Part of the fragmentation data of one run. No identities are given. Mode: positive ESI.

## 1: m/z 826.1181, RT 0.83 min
> 146.060 0.02
> 159.092 0.01
> 188.070 0.31
> 189.074 0.03
> 205.097 0.07
> 540.006 0.02
> 622.029 1.00
> 623.033 0.11
> 624.032 0.02

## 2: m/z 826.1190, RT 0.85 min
> 146.059 0.02
> 188.071 0.30
> 189.073 0.03
> 205.097 0.08
> 206.100 0.01
> 540.005 0.02
> 622.029 1.00
> 623.033 0.13
> 624.034 0.02

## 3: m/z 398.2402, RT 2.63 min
> 86.098 0.19
> 116.070 0.15
> 136.079 0.08
> 141.102 0.42
> 169.099 0.17
> 175.119 1.00
> 192.115 0.08
> 199.109 0.31
> 199.179 0.84
> 220.141 0.08
> 224.107 0.08
> 226.120 0.20
> 227.103 0.39
> 227.172 0.18
> 244.128 0.19
> 245.116 0.10
> 251.111 0.10
> 252.097 0.12
> 269.125 0.19
> 270.126 0.11
> 287.136 0.23
> 304.164 0.15
> 314.144 0.09
> 324.157 0.12
> 341.182 0.26
> 366.178 0.13
> 384.188 0.57
> 385.187 0.19

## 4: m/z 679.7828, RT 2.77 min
> 150.079 0.48
> 151.073 0.06
> 162.054 0.06
> 170.138 0.06
> 182.089 0.05
> 187.073 0.05
> 210.121 0.05
> 211.010 0.06
> 228.102 0.06
> 269.168 0.05
> 341.174 0.06
> 356.660 0.05
> 359.140 0.05
> 362.084 0.10
> 377.143 0.12
> 381.215 0.07
> 392.108 0.06
> 398.136 0.05
> 399.129 0.12
> 443.139 0.05
> 456.734 0.10
> 457.217 0.12
> 489.994 0.05
> 527.768 0.05
> 537.194 0.06
> 549.033 0.06
> 622.029 1.00
> 647.198 0.05

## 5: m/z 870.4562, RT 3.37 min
> 186.088 0.17
> 213.086 0.16
> 215.140 0.15
> 231.113 0.09
> 285.157 0.16
> 287.137 0.20
> 301.117 0.09
> 370.168 0.10
> 380.155 0.22
> 398.169 0.73
> 399.166 0.19
> 469.235 0.10
> 479.221 0.10
> 480.210 0.09
> 497.230 0.29
> 498.229 0.12
> 512.238 0.09
> 527.213 0.10
> 611.314 0.12
> 612.292 0.11
> 622.285 0.20
> 623.283 0.11
> 626.278 0.15
> 628.329 1.00
> 629.335 0.31
> 640.290 0.18
> 739.365 0.27
> 870.452 0.37

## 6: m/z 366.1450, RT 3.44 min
> 84.085 0.07
> 86.097 0.07
> 91.058 0.07
> 120.082 0.21
> 123.042 0.10
> 128.048 0.15
> 132.045 0.12
> 136.077 0.11
> 137.048 0.23
> 145.077 0.13
> 146.060 1.00
> 147.066 0.08
> 158.066 0.10
> 173.071 0.11
> 174.055 0.09
> 184.100 0.07
> 185.044 0.07
> 192.043 0.07
> 193.120 0.09
> 197.104 0.08
> 200.103 0.07
> 229.094 0.08
> 244.124 0.09
> 257.106 0.11
> 302.122 0.07
> 303.116 0.10
> 325.211 0.12
> 348.131 0.08

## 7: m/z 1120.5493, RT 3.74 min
> 251.099 0.08
> 270.111 0.11
> 285.118 0.07
> 301.122 0.11
> 370.167 0.07
> 380.146 0.49
> 398.167 0.41
> 399.169 0.09
> 469.243 0.12
> 493.234 0.11
> 494.231 0.06
> 497.240 0.40
> 498.234 0.14
> 590.276 0.09
> 611.350 0.06
> 628.331 1.00
> 629.327 0.14
> 741.426 0.13
> 858.672 0.06
> 870.459 0.06
> 872.721 0.06
> 873.378 0.06
> 874.382 0.06
> 890.383 0.11
> 891.398 0.08
> 989.449 0.21
> 1117.769 0.07
> 1120.558 0.43

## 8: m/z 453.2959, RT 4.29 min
> 86.098 0.06
> 95.097 0.05
> 109.103 0.05
> 110.072 0.20
> 121.047 0.05
> 123.055 0.74
> 124.056 0.10
> 130.077 0.04
> 138.052 0.05
> 140.070 0.15
> 141.067 1.00
> 142.069 0.12
> 154.073 0.05
> 175.087 0.07
> 175.136 0.04
> 179.038 0.05
> 193.150 0.06
> 205.154 0.04
> 241.162 0.05
> 246.147 0.05
> 263.117 0.05
> 365.165 0.05
> 387.709 0.05
> 392.277 0.05
> 432.254 0.05
> 450.297 0.06
> 451.289 0.16
> 453.302 0.20

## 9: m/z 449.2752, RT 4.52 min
> 91.057 0.02
> 95.046 0.02
> 119.034 0.02
> 121.049 0.03
> 123.056 0.02
> 123.115 0.02
> 125.095 0.02
> 128.060 0.02
> 135.119 0.02
> 137.046 1.00
> 138.047 0.11
> 139.049 0.12
> 147.117 0.03
> 157.101 0.02
> 166.060 0.02
> 174.128 0.02
> 175.117 0.02
> 211.145 0.03
> 239.179 0.02
> 249.176 0.02
> 251.100 0.02
> 269.161 0.02
> 271.203 0.02
> 285.166 0.04
> 313.171 0.02
> 368.180 0.02
> 390.294 0.02
> 447.266 0.05

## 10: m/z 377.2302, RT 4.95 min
> 91.053 0.11
> 105.071 0.07
> 109.102 0.07
> 115.038 0.11
> 115.055 0.08
> 121.098 0.08
> 124.041 0.06
> 131.086 0.14
> 133.968 0.06
> 134.098 0.09
> 143.089 0.05
> 159.080 0.11
> 159.117 0.07
> 161.139 0.05
> 171.122 0.05
> 175.156 0.05
> 178.075 0.05
> 182.112 0.05
> 183.116 0.11
> 193.122 0.05
> 252.934 0.05
> 258.000 0.06
> 289.225 0.08
> 353.197 0.06
> 355.175 0.05
> 359.223 0.13
> 375.215 0.06
> 377.232 1.00

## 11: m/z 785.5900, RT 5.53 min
> 120.079 0.12
> 129.104 0.05
> 135.118 0.12
> 136.074 0.08
> 140.061 0.06
> 147.122 0.05
> 161.132 0.05
> 173.007 0.06
> 173.099 0.06
> 175.150 0.07
> 187.146 0.06
> 219.179 0.06
> 229.108 0.06
> 235.171 0.09
> 249.183 0.06
> 321.269 0.05
> 335.227 0.07
> 339.272 0.07
> 357.278 1.00
> 358.280 0.29
> 391.184 0.14
> 399.213 0.09
> 401.227 0.06
> 409.160 0.08
> 417.206 0.05
> 443.282 0.15
> 444.290 0.08
> 473.290 0.05

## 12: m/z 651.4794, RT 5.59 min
> 120.082 0.01
> 143.115 0.01
> 197.128 0.02
> 243.145 0.01
> 318.207 0.01
> 333.200 0.06
> 334.207 0.06
> 335.220 0.83
> 336.222 0.28
> 337.105 0.03
> 337.234 1.00
> 337.319 0.03
> 338.240 0.25
> 339.251 0.05
> 340.246 0.02
> 342.216 0.01
> 353.191 0.01
> 354.293 0.01
> 357.236 0.01
> 393.196 0.01
> 409.154 0.02
> 432.140 0.02
> 494.737 0.01
> 516.848 0.01
> 538.792 0.01
> 559.335 0.01
> 561.209 0.01
> 590.123 0.01

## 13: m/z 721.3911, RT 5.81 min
> 189.006 0.06
> 191.002 0.07
> 199.023 0.06
> 203.019 0.06
> 214.046 0.03
> 277.217 0.05
> 335.217 1.00
> 336.223 0.20
> 337.236 0.04
> 352.143 0.03
> 353.145 0.07
> 369.157 0.10
> 369.193 0.04
> 371.154 0.08
> 373.177 0.04
> 387.166 0.12
> 388.172 0.08
> 389.166 0.18
> 390.168 0.06
> 391.165 0.05
> 407.221 0.07
> 407.278 0.04
> 409.160 0.94
> 409.256 0.05
> 409.295 0.05
> 410.170 0.20
> 411.173 0.03
> 685.403 0.03

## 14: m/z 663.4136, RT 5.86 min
> 144.074 0.06
> 229.070 0.07
> 247.085 0.07
> 255.093 0.07
> 269.108 0.18
> 273.100 0.10
> 277.132 0.06
> 285.102 0.08
> 287.116 0.25
> 288.123 0.12
> 335.220 0.49
> 336.217 0.18
> 337.234 0.19
> 351.184 0.49
> 351.210 0.27
> 351.255 0.06
> 352.187 0.10
> 353.199 0.21
> 354.208 0.07
> 359.219 0.09
> 369.197 1.00
> 370.199 0.17
> 371.210 0.40
> 372.210 0.07
> 387.207 0.43
> 389.217 0.12
> 622.031 0.15
> 663.414 0.13

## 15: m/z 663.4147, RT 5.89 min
> 211.062 0.04
> 229.074 0.09
> 231.091 0.02
> 247.085 0.25
> 251.095 0.03
> 255.089 0.05
> 259.126 0.02
> 261.101 0.05
> 267.087 0.02
> 269.106 0.15
> 273.102 0.14
> 274.102 0.02
> 285.099 0.17
> 287.115 0.25
> 288.116 0.04
> 303.110 0.09
> 333.175 0.03
> 335.218 0.11
> 336.221 0.05
> 351.184 0.42
> 352.190 0.05
> 353.194 0.03
> 369.195 1.00
> 370.199 0.26
> 371.204 0.05
> 387.204 0.40
> 388.208 0.08
> 663.414 0.26

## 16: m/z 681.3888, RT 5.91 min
> 158.994 0.21
> 189.005 0.41
> 203.020 0.16
> 213.040 0.22
> 227.037 0.14
> 245.047 0.60
> 246.048 0.12
> 247.047 0.20
> 259.064 0.13
> 262.036 0.15
> 263.057 0.28
> 265.056 0.37
> 267.067 0.27
> 269.070 0.13
> 283.062 0.22
> 285.074 0.53
> 301.074 0.16
> 303.074 0.25
> 349.145 0.58
> 350.148 0.17
> 351.147 0.34
> 367.155 0.58
> 369.157 0.55
> 371.155 0.14
> 385.166 0.19
> 387.167 1.00
> 388.172 0.20
> 389.163 0.27

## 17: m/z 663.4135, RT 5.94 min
> 211.063 0.05
> 229.076 0.08
> 231.091 0.11
> 243.092 0.05
> 247.085 0.20
> 251.094 0.05
> 255.091 0.10
> 261.100 0.05
> 267.089 0.05
> 269.107 0.18
> 273.102 0.12
> 285.102 0.16
> 287.116 0.15
> 303.112 0.15
> 304.116 0.04
> 333.177 0.04
> 333.199 0.04
> 335.224 0.11
> 349.148 0.03
> 349.171 0.04
> 351.186 0.30
> 352.189 0.07
> 367.183 0.04
> 369.194 1.00
> 370.198 0.17
> 387.203 0.32
> 388.206 0.07
> 663.415 0.13

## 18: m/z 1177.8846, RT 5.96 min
> 339.268 0.06
> 340.272 0.01
> 357.278 1.00
> 358.282 0.25
> 359.285 0.03
> 375.289 0.17
> 376.293 0.04
> 393.299 0.02
> 767.581 0.03
> 768.583 0.01
> 785.591 0.14
> 786.595 0.07
> 787.598 0.02

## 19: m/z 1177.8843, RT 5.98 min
> 195.138 0.02
> 243.208 0.01
> 339.267 0.05
> 340.272 0.01
> 357.278 1.00
> 358.283 0.23
> 359.286 0.04
> 375.290 0.15
> 376.293 0.03
> 393.302 0.01
> 473.239 0.03
> 767.588 0.01
> 785.592 0.08
> 786.595 0.03
> 787.592 0.01

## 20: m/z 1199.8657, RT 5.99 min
> 129.099 0.11
> 159.090 0.10
> 216.137 0.11
> 257.196 0.08
> 335.217 0.08
> 348.212 0.08
> 387.211 0.08
> 413.256 0.09
> 414.269 0.10
> 415.129 0.08
> 415.284 1.00
> 416.289 0.21
> 424.174 0.08
> 433.293 0.70
> 468.179 0.08
> 473.242 0.24
> 547.243 0.09
> 583.771 0.08
> 586.246 0.10
> 599.313 0.08
> 730.615 0.10
> 771.315 0.09
> 807.576 0.08
> 808.570 0.23
> 911.588 0.08
> 1113.113 0.09
> 1123.586 0.09
> 1151.813 0.09

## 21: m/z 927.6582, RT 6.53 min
> 104.110 0.05
> 129.108 0.06
> 185.021 0.03
> 194.103 0.03
> 204.086 0.04
> 231.095 0.03
> 274.115 0.03
> 317.183 0.13
> 335.189 0.70
> 336.194 0.10
> 337.183 0.09
> 353.201 1.00
> 354.204 0.35
> 355.194 0.07
> 371.212 0.22
> 372.211 0.06
> 435.198 0.03
> 495.227 0.03
> 496.341 0.13
> 497.340 0.03
> 513.293 0.04
> 526.628 0.03
> 595.405 0.33
> 596.399 0.08
> 613.412 0.15
> 631.429 0.14
> 652.209 0.04
> 768.440 0.03

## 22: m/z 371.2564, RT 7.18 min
> 91.059 0.40
> 101.062 0.50
> 121.086 0.43
> 131.086 0.35
> 132.081 0.39
> 145.102 0.63
> 147.118 0.62
> 150.057 0.30
> 173.009 0.47
> 175.143 0.42
> 176.144 1.00
> 177.151 0.42
> 183.117 0.39
> 184.888 0.37
> 198.128 0.29
> 202.124 0.34
> 207.141 0.72
> 213.077 0.29
> 215.055 0.32
> 216.181 0.33
> 246.183 0.34
> 247.166 0.45
> 324.321 0.32
> 331.251 0.39
> 336.185 0.33
> 354.262 0.33
> 354.287 0.43
> 369.238 0.39

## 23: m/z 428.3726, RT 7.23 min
> 111.122 0.34
> 124.998 0.32
> 130.980 0.22
> 156.982 0.23
> 158.018 0.22
> 165.036 0.22
> 173.150 0.22
> 176.153 0.23
> 177.083 0.23
> 184.075 0.41
> 187.149 0.32
> 217.197 0.23
> 229.090 0.27
> 245.228 0.23
> 264.862 0.22
> 287.252 0.25
> 300.131 0.23
> 311.295 0.28
> 324.326 1.00
> 325.326 0.25
> 351.306 0.26
> 355.188 0.28
> 366.297 0.35
> 369.200 0.25
> 371.199 0.36
> 373.217 0.39
> 374.220 0.29
> 428.373 0.52

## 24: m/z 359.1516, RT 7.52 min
> 130.999 0.41
> 140.984 1.00
> 143.001 0.29
> 146.995 0.28
> 148.990 0.30
> 149.010 0.43
> 157.017 0.25
> 160.991 0.24
> 161.010 0.27
> 163.004 0.29
> 164.993 0.26
> 168.984 0.27
> 169.015 0.34
> 170.995 0.25
> 174.990 0.63
> 178.979 0.27
> 183.033 0.29
> 185.011 0.66
> 187.004 0.32
> 189.007 0.66
> 191.006 0.25
> 193.008 0.29
> 199.025 0.25
> 201.016 0.28
> 204.009 0.28
> 205.015 0.36
> 209.011 0.62
> 227.019 0.29

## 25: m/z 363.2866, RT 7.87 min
> 130.999 0.49
> 140.985 1.00
> 142.979 0.47
> 142.997 0.34
> 149.012 0.39
> 153.994 0.44
> 154.998 0.57
> 155.986 0.35
> 157.016 0.39
> 158.994 0.43
> 161.007 0.29
> 163.005 0.32
> 167.000 0.58
> 168.994 0.41
> 169.019 0.38
> 170.998 0.38
> 171.032 0.26
> 177.020 0.31
> 185.011 0.62
> 186.991 0.27
> 189.006 0.67
> 191.003 0.36
> 201.004 0.34
> 203.017 0.32
> 209.010 0.56
> 211.030 0.33
> 215.021 0.26
> 223.026 0.34

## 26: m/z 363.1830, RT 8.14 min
> 131.001 0.31
> 140.984 0.62
> 142.980 0.35
> 143.000 0.22
> 151.005 0.33
> 153.991 0.19
> 154.999 0.49
> 156.978 0.31
> 157.016 0.26
> 158.997 0.24
> 163.004 0.17
> 167.003 0.27
> 170.994 0.50
> 174.991 0.84
> 176.986 0.34
> 177.020 0.37
> 181.014 0.21
> 183.032 0.21
> 185.013 0.37
> 189.005 1.00
> 190.008 0.21
> 191.002 0.30
> 194.994 0.17
> 199.001 0.18
> 203.022 0.18
> 205.016 0.17
> 209.009 0.23
> 211.026 0.32

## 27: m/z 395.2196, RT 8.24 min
> 116.972 0.27
> 130.998 0.16
> 145.016 0.16
> 148.960 0.26
> 149.008 0.12
> 156.978 0.22
> 157.015 0.12
> 158.996 0.19
> 161.014 0.12
> 167.036 0.12
> 170.994 0.28
> 171.034 0.12
> 173.013 0.39
> 174.990 1.00
> 176.988 0.31
> 177.005 0.51
> 178.999 0.13
> 184.990 0.13
> 185.013 0.41
> 189.006 0.88
> 191.001 0.33
> 195.068 0.13
> 199.026 0.16
> 203.020 0.19
> 213.041 0.14
> 313.163 0.22
> 349.189 0.18
> 367.192 0.16

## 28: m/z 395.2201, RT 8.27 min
> 116.975 0.14
> 118.977 0.14
> 131.000 0.14
> 140.984 0.15
> 142.999 0.13
> 148.963 0.11
> 149.009 0.16
> 158.973 0.11
> 160.990 0.10
> 161.009 0.18
> 167.038 0.14
> 170.996 0.39
> 173.009 0.32
> 174.989 1.00
> 175.024 0.13
> 176.986 0.25
> 177.009 0.15
> 181.053 0.12
> 185.010 0.26
> 185.050 0.11
> 189.005 0.72
> 190.999 0.24
> 191.023 0.15
> 195.067 0.15
> 199.023 0.19
> 203.021 0.21
> 313.165 0.12
> 331.174 0.12

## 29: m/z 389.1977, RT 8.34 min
> 124.968 0.16
> 131.000 0.14
> 140.985 0.64
> 142.980 0.19
> 143.000 0.27
> 146.993 0.17
> 153.991 0.20
> 157.014 0.16
> 163.004 0.21
> 166.999 0.25
> 169.016 0.20
> 170.997 0.45
> 174.990 1.00
> 176.986 0.30
> 177.020 0.21
> 183.028 0.14
> 185.010 0.34
> 187.002 0.21
> 189.005 0.95
> 191.001 0.34
> 191.036 0.14
> 197.010 0.18
> 199.025 0.25
> 201.007 0.20
> 203.021 0.16
> 205.047 0.13
> 239.054 0.13
> 251.055 0.14

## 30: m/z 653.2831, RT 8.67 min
> 84.006 0.05
> 99.028 0.26
> 133.101 0.05
> 147.119 0.17
> 197.007 0.08
> 241.124 0.05
> 255.022 0.06
> 296.296 0.05
> 315.097 0.05
> 315.156 0.05
> 329.097 0.32
> 330.099 0.11
> 353.002 0.19
> 370.039 0.05
> 409.063 0.33
> 409.137 0.05
> 410.071 0.09
> 411.073 0.06
> 485.095 0.09
> 486.092 0.05
> 541.155 0.56
> 542.156 0.17
> 554.546 0.05
> 577.947 0.05
> 597.219 1.00
> 598.223 0.24
> 599.236 0.05
> 653.280 0.54

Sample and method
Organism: Mus musculus
Instrument: impact
Material: caecum tissue
Method: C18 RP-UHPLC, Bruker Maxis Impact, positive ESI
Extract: methanol-water (1:1)
Health: healthy
Dataset: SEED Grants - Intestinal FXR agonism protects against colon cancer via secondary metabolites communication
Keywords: SEED Grants, Mouse, GNPS, Metabolomics
